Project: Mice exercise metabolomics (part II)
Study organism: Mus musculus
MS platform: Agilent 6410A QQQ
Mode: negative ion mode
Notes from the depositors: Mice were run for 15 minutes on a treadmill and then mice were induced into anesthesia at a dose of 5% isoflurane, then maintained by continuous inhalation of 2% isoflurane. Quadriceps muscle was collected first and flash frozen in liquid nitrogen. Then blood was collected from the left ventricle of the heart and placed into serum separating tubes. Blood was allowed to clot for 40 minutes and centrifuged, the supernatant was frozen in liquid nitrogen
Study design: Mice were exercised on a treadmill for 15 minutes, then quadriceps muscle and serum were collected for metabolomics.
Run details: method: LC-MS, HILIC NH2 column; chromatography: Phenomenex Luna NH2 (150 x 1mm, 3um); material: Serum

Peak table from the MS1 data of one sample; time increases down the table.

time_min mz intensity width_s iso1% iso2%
15.05 268.906 1.3e3 19 - -
15.05 172.833 1.2e3 8 - -
15.05 326.029 7.5e2 24 - -
15.07 233.047 1.2e3 8 - -
15.07 806.992 1.0e3 22 - -
15.07 274.058 7.6e2 28 - -
15.07 488.285 6.9e2 7 - -
15.09 336.901 1.4e3 21 - -
15.09 272.887 1.1e3 25 - -
15.10 132.871 1.0e3 23 - -
15.10 447.273 8.3e2 17 - -
15.10 248.046 7.6e2 21 - -
15.10 209.068 7.6e2 14 - -
15.12 285.100 1.3e3 11 - -
15.12 193.055 9.8e2 10 - -
15.12 268.901 9.7e2 14 - -
15.14 221.847 9.9e2 14 - -
15.14 289.909 9.5e2 10 - -
15.14 195.040 7.6e2 14 - -
15.14 163.841 7.2e2 8 - -
15.14 301.825 7.1e2 14 - -
15.15 261.061 1.1e3 36 - -
15.15 250.985 1.1e3 29 - -
15.15 257.932 7.2e2 13 - -
15.17 176.052 1.6e3 11 - -
15.17 159.849 1.6e3 31 - -
15.17 256.240 1.1e3 29 - -
15.17 261.058 9.5e2 11 - -
15.17 116.967 8.6e2 11 - -
15.17 501.264 8.0e2 13 - -
15.19 172.836 1.1e3 30 - -
15.19 171.143 1.1e3 18 - -
15.19 333.804 8.1e2 17 - -
15.19 197.000 7.3e2 22 - -
15.20 503.277 1.3e3 10 - -
15.22 880.021 1.1e3 10 - -
15.22 257.925 9.9e2 18 - -
15.22 330.925 8.2e2 14 - -
15.24 461.276 9.7e2 17 - -
15.24 129.095 7.1e2 19 - -
15.25 325.021 1.7e3 14 - -
15.25 196.907 1.2e3 18 - -
15.27 449.296 1.1e3 25 - -
15.27 290.912 1.0e3 18 - -
15.27 174.063 7.4e2 37 - -
15.27 121.033 7.2e2 31 - -
15.29 173.960 1.1e3 8 - -
15.29 195.035 9.1e2 25 - -
15.29 335.800 8.9e2 21 - -
15.29 164.838 8.3e2 30 - -
15.29 132.999 7.8e2 21 - -
15.30 268.903 9.8e2 11 - -
15.30 327.023 7.5e2 25 - -
15.34 416.272 7.9e2 25 - -
15.35 214.917 1.2e3 41 - -
15.35 366.890 1.1e3 64 - -
15.35 248.051 7.8e2 17 - -
15.37 310.906 1.6e3 31 - -
15.37 259.819 1.1e3 15 - -
15.37 134.869 1.1e3 36 - -
15.37 115.082 9.3e2 14 - -
15.39 325.023 1.4e3 50 - -
15.39 173.964 1.3e3 11 - -
15.39 193.060 9.4e2 15 - -
15.39 407.284 8.5e2 16 - -
15.39 488.289 8.2e2 26 - -
15.39 461.284 7.6e2 10 - -
15.40 157.129 1.8e3 28 - -
15.40 143.113 8.2e2 13 - -
15.40 463.275 7.4e2 19 - -
15.44 159.852 1.6e3 11 - -
15.44 199.808 1.2e3 36 - -
15.44 170.840 1.1e3 7 - -
15.44 132.872 7.6e2 43 - -
15.44 129.098 7.2e2 10 - -
15.45 503.280 1.2e3 15 - -
15.45 339.038 9.7e2 31 - -
15.45 330.921 9.2e2 18 - -
15.45 477.269 7.0e2 7 - -
15.49 174.961 1.5e3 36 - -
15.49 449.289 1.0e3 9 - -
15.49 270.933 9.6e2 11 - -
15.49 335.803 8.5e2 14 - -
15.52 219.846 1.5e3 9 - -
15.52 250.984 8.8e2 11 - -
15.54 208.073 1.6e3 88 - -
15.54 115.079 1.2e3 13 - -
15.55 159.847 1.6e3 12 - -
15.55 193.056 1.0e3 6 - -
15.55 333.800 9.3e2 8 - -
15.55 290.915 7.4e2 8 - -
15.57 173.959 1.4e3 10 - -
15.57 272.885 1.3e3 11 - -
15.59 268.906 1.0e3 31 - -
15.59 301.824 6.8e2 18 - -
15.60 141.020 1.3e3 65 - -
15.62 162.843 1.7e3 24 - -
15.62 292.894 1.7e3 46 - -
15.62 306.079 1.1e3 15 - -
15.62 126.908 9.7e2 90 - -
15.62 199.172 7.5e2 13 - -
15.64 312.913 1.3e3 9 - -
15.64 417.076 9.6e2 89 - -
15.64 211.936 8.4e2 21 - -
15.65 159.849 1.5e3 33 - -
15.65 221.846 1.4e3 58 - -
15.65 116.967 1.1e3 26 - -
15.65 233.045 1.1e3 9 - -
15.65 473.283 7.4e2 7 - -
15.70 173.962 1.4e3 18 - -
15.70 314.908 7.0e2 11 - -
15.72 195.038 9.3e2 9 - -
15.72 257.929 7.3e2 24 - -
15.79 116.965 1.0e3 13 - -
15.79 195.034 8.6e2 12 - -
15.80 287.918 1.4e3 8 - -
15.82 431.230 1.7e3 12 - -
15.82 172.833 9.2e2 31 - -
15.82 473.270 7.3e2 23 - -
15.84 174.961 1.5e3 16 - -
15.84 195.814 1.4e3 35 - -
15.85 335.800 9.7e2 50 - -
15.85 250.987 8.4e2 23 - -
15.85 261.064 7.5e2 8 - -
15.87 333.803 1.1e3 24 - -
15.87 403.201 8.8e2 22 - -
15.87 357.226 8.7e2 10 - -
15.87 274.880 8.6e2 19 - -
15.89 292.898 1.7e3 19 - -
15.89 155.950 9.3e2 34 - -
15.89 209.071 8.9e2 12 - -
15.89 407.279 7.5e2 11 - -
15.89 477.271 7.2e2 18 - -
15.89 311.912 6.9e2 26 - -
15.90 343.212 1.5e3 11 - -
15.90 214.917 1.4e3 29 - -
15.90 389.188 9.0e2 18 - -
15.90 488.966 8.7e2 11 - -
15.92 375.178 1.0e3 24 31 -
15.94 289.910 1.0e3 24 - -
15.94 256.239 9.5e2 28 - -
15.94 447.274 8.0e2 10 - -
15.94 361.169 7.8e2 4 - -
15.95 261.059 1.1e3 28 - -
15.95 176.984 9.8e2 7 - -
15.97 285.105 1.5e3 56 - -
15.97 312.911 1.4e3 20 - -
15.97 268.905 1.2e3 8 - -
15.97 581.365 9.4e2 11 - -
15.97 174.062 8.4e2 7 - -
15.97 501.264 8.4e2 24 - -
15.99 503.278 1.2e3 109 41 -
15.99 199.176 8.7e2 15 - -
16.00 806.990 1.0e3 115 - -
16.00 351.182 8.9e2 9 - -
16.02 301.167 1.2e3 11 - -
16.02 388.970 8.2e2 8 - -
16.02 438.966 7.9e2 22 - -
16.04 505.275 1.0e3 41 - -
16.04 170.833 8.6e2 17 - -
16.04 491.265 6.9e2 24 - -
16.05 287.148 1.4e3 6 - -
16.05 129.095 9.5e2 19 - -
16.05 290.906 7.1e2 12 - -
16.07 359.182 1.1e3 10 - -
16.07 461.273 9.4e2 29 - -
16.07 333.156 6.9e2 6 - -
16.09 365.180 1.3e3 10 - -
16.09 275.111 1.0e3 13 - -
16.09 199.808 7.8e2 43 - -
16.09 477.265 7.5e2 9 - -
16.09 473.279 7.0e2 10 - -
16.10 134.897 1.4e3 50 - -
16.10 287.141 1.3e3 10 - -
16.10 388.974 1.1e3 13 - -
16.10 379.192 1.0e3 10 - -
16.10 331.134 8.3e2 10 - -
16.10 250.983 7.1e2 15 - -
16.12 273.127 1.1e3 7 - -
16.12 211.935 8.3e2 32 - -
16.14 219.849 1.3e3 20 - -
16.14 316.883 1.1e3 13 - -
16.14 274.885 8.3e2 24 - -
16.14 445.293 7.7e2 15 - -
16.14 390.255 7.2e2 17 - -
16.15 231.090 1.1e3 5 - -
16.15 209.072 9.2e2 14 - -
16.15 323.148 8.2e2 12 - -
16.15 170.837 8.0e2 8 - -
16.15 339.035 7.5e2 11 - -
16.17 245.106 1.6e3 13 - -
16.17 319.140 9.0e2 15 - -
16.17 335.157 7.4e2 10 - -
16.17 230.917 7.2e2 12 - -
16.17 434.296 6.9e2 25 - -
16.19 314.890 1.6e3 8 23 -
16.19 329.033 1.5e3 8 - -
16.19 325.027 1.1e3 7 - -
16.19 330.922 1.0e3 29 - -
16.19 198.958 9.6e2 44 - -
